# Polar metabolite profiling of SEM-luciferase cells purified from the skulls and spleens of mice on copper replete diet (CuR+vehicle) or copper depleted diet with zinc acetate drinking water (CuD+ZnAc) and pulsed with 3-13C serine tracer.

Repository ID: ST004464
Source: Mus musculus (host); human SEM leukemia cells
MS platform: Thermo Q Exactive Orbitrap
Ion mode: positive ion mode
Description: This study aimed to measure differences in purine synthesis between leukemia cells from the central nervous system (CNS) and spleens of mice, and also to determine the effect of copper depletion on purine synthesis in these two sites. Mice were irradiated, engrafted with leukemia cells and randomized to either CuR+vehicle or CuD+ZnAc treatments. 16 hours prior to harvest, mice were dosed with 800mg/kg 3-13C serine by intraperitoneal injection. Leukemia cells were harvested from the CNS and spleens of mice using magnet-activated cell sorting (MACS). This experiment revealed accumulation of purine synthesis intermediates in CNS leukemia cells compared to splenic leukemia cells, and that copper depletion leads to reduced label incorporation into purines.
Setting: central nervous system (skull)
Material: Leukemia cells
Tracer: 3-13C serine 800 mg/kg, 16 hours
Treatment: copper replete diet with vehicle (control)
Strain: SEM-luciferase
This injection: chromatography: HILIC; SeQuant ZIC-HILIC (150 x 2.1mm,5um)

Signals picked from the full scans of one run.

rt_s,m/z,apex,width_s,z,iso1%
622,256.221,1.1e5,36,-,-
622,204.121,1.0e5,37,-,-
623,428.359,4.1e5,243,-,-
623,437.067,2.6e5,39,-,-
623,181.008,2.4e5,10,-,-
623,411.355,1.8e5,47,-,-
623,730.031,1.6e5,12,-,-
623,790.009,1.6e5,10,-,-
623,247.160,1.4e5,50,-,-
623,153.065,1.2e5,16,-,-
623,199.143,1.1e5,98,-,-
623,299.150,1.1e5,18,-,-
624,191.163,1.2e5,30,-,-
624,185.091,1.1e5,13,-,-
625,708.047,7.2e5,14,1,22
625,184.066,3.3e5,21,-,-
625,134.117,1.8e5,25,-,-
625,187.180,1.6e5,233,-,-
625,119.085,1.5e5,7,-,-
625,109.101,1.4e5,22,-,-
625,768.937,1.4e5,13,-,-
625,794.028,1.3e5,9,-,-
625,154.086,1.3e5,20,-,-
625,135.080,1.2e5,30,-,-
625,812.581,1.1e5,22,-,-
625,184.005,1.1e5,15,-,-
626,737.961,9.3e5,12,-,-
626,164.127,5.7e5,44,-,-
626,184.064,3.8e5,30,-,-
626,186.015,2.6e5,13,-,-
626,739.961,2.3e5,12,-,-
626,614.450,1.4e5,73,-,-
626,115.050,1.3e5,20,-,-
626,759.944,1.1e5,13,-,-
626,446.360,1.1e5,7,-,-
626,102.091,1.0e5,13,-,-
626,142.049,9.6e4,10,-,-
627,191.065,3.4e5,24,-,-
627,200.091,1.3e5,13,-,-
627,216.193,1.2e5,33,-,-
627,671.959,1.2e5,6,-,-
627,290.231,1.1e5,6,-,-
627,232.077,1.0e5,15,-,-
629,131.085,1.3e5,30,-,-
629,127.050,1.1e5,31,-,-
630,545.925,5.9e5,17,1,24
630,449.993,3.6e5,25,-,-
630,507.919,3.5e5,15,-,-
630,738.963,3.3e5,12,-,-
630,410.003,2.8e5,15,-,-
630,224.088,1.2e5,12,-,-
630,166.064,1.1e5,9,-,-
630,224.125,1.1e5,20,-,-
631,567.028,8.9e5,16,1,19
631,524.996,8.4e5,15,1,20
631,551.918,7.2e5,16,1,31
631,546.965,4.3e5,15,1,30
631,670.959,3.6e5,15,-,-
631,567.935,2.4e5,21,-,-
631,553.026,2.1e5,13,-,-
631,601.916,2.1e5,16,-,-
631,560.890,2.0e5,15,-,-
631,563.888,1.5e5,15,-,-
631,703.541,1.5e5,14,-,-
631,126.127,1.3e5,59,-,-
631,113.034,1.2e5,5,-,-
632,406.992,6.2e5,21,-,-
632,164.066,5.5e5,16,-,-
632,123.040,4.3e5,16,-,-
632,935.005,3.3e5,13,1,37
632,691.035,2.4e5,20,-,-
632,274.964,2.0e5,21,-,-
632,126.999,1.9e5,16,-,-
632,507.664,1.8e5,10,-,-
632,350.059,1.5e5,8,-,-
632,240.239,1.5e5,173,-,-
632,472.310,1.5e5,35,-,-
632,198.112,1.2e5,22,-,-
632,228.118,1.0e5,10,-,-
633,419.013,5.8e5,15,-,-
633,97.026,3.7e5,17,-,-
633,292.972,2.1e5,18,-,-
633,137.058,1.9e5,24,-,-
633,347.151,1.3e5,10,-,-
633,248.070,1.3e5,17,-,-
634,97.028,6.6e5,18,-,-
634,247.088,4.9e5,24,-,-
634,120.080,1.4e5,35,-,-
634,104.110,1.4e5,7,-,-
634,296.018,1.2e5,5,-,-
634,102.091,9.9e4,8,-,-
634,354.971,9.7e4,12,-,-
634,154.044,9.5e4,32,-,-
636,871.031,7.7e5,12,1,41
636,270.140,3.7e5,33,-,-
636,214.089,3.4e5,30,-,-
636,426.068,3.2e5,15,-,-
636,933.952,3.0e5,12,-,-
636,222.109,1.8e5,84,-,-
636,511.980,1.7e5,15,-,-
636,508.272,1.5e5,5,-,-
636,119.035,1.3e5,12,-,-
636,256.169,1.0e5,6,-,-
636,467.977,9.3e4,14,-,-
636,650.435,9.1e4,13,-,-
637,171.185,1.0e6,365,-,-
637,545.994,5.6e5,16,-,-
637,194.084,1.9e5,52,-,-
637,723.479,1.9e5,93,-,-
637,734.028,1.8e5,17,-,-
637,307.021,1.6e5,22,-,-
637,227.063,1.3e5,21,-,-
637,893.008,1.3e5,7,-,-
637,533.965,1.1e5,9,-,-
638,746.065,3.1e5,15,1,33
638,505.055,2.7e5,16,-,-
638,808.980,2.6e5,17,-,-
638,396.177,1.7e5,80,-,-
638,214.069,1.4e5,38,-,-
638,381.063,1.2e5,22,-,-
638,146.117,1.1e5,5,-,-
638,214.142,1.0e5,12,-,-
639,391.024,9.4e5,15,1,17
639,768.035,3.1e5,9,-,-
639,442.939,1.8e5,9,-,-
639,133.079,1.2e5,72,-,-
639,200.091,1.0e5,8,-,-
640,386.028,1.1e6,14,1,12
640,195.976,4.5e5,15,-,-
640,538.049,3.0e5,13,-,-
640,870.279,2.4e5,25,-,-
640,200.932,1.3e5,9,-,-
640,325.029,1.2e5,8,-,-
640,274.006,9.9e4,13,-,-
640,127.050,9.5e4,8,-,-
641,219.974,1.7e5,12,-,-
641,150.127,1.2e5,82,-,-
641,71.939,1.1e5,24,-,-
641,401.999,9.8e4,5,-,-
641,567.976,9.6e4,7,-,-
642,134.044,9.8e5,13,-,-
642,382.059,4.8e5,23,-,-
642,176.037,3.9e5,14,-,-
642,178.950,3.3e5,17,-,-
642,89.115,2.8e5,113,-,-
642,159.039,2.5e5,8,-,-
642,119.085,1.8e5,39,-,-
642,88.039,1.5e5,16,-,-
642,368.297,1.1e5,9,-,-
642,294.106,1.1e5,67,-,-
644,243.020,3.8e5,12,-,-
644,887.306,2.4e5,16,-,-
644,386.143,1.4e5,34,-,-
644,165.018,1.0e5,19,-,-
644,489.331,9.6e4,12,-,-
645,205.116,9.7e5,14,-,-
645,261.029,4.3e5,14,-,-
645,199.032,4.1e5,13,-,-
645,448.947,1.6e5,18,-,-
645,419.059,1.3e5,63,-,-
646,319.147,2.5e5,13,-,-
646,892.262,1.1e5,9,-,-
647,386.073,1.6e5,21,-,-
647,247.160,1.5e5,119,-,-
647,189.195,1.2e5,42,-,-
647,210.074,1.2e5,8,-,-
647,123.080,1.2e5,21,-,-
647,172.096,1.2e5,23,-,-
647,114.110,1.1e5,41,-,-
647,353.308,1.1e5,17,-,-
647,105.104,1.1e5,23,-,-
647,125.107,1.0e5,10,-,-
647,185.183,1.0e5,21,-,-
647,416.326,9.7e4,12,-,-
648,118.122,4.5e5,346,-,-
648,118.090,1.0e5,8,-,-
648,160.096,9.6e4,32,-,-
648,319.099,9.2e4,10,-,-
649,243.067,5.5e5,15,-,-
649,362.103,4.9e5,13,1,22
649,104.110,1.9e5,23,-,-
649,185.989,1.3e5,42,-,-
649,289.046,1.3e5,47,-,-
649,370.149,1.2e5,57,-,-
649,200.183,1.1e5,67,-,-
649,148.096,9.9e4,27,-,-
651,397.075,3.8e5,13,-,-
651,345.022,2.4e5,25,-,-
651,484.100,1.6e5,42,-,-
651,110.034,1.4e5,13,-,-
651,249.065,1.3e5,12,-,-
651,468.360,1.3e5,69,-,-
651,328.991,1.0e5,24,-,-
651,226.068,1.0e5,30,-,-
651,328.096,1.0e5,9,-,-
651,193.001,1.0e5,9,-,-
651,289.239,1.0e5,68,-,-
652,457.294,1.4e5,45,-,-
652,198.036,1.3e5,41,-,-
652,470.051,1.3e5,10,-,-
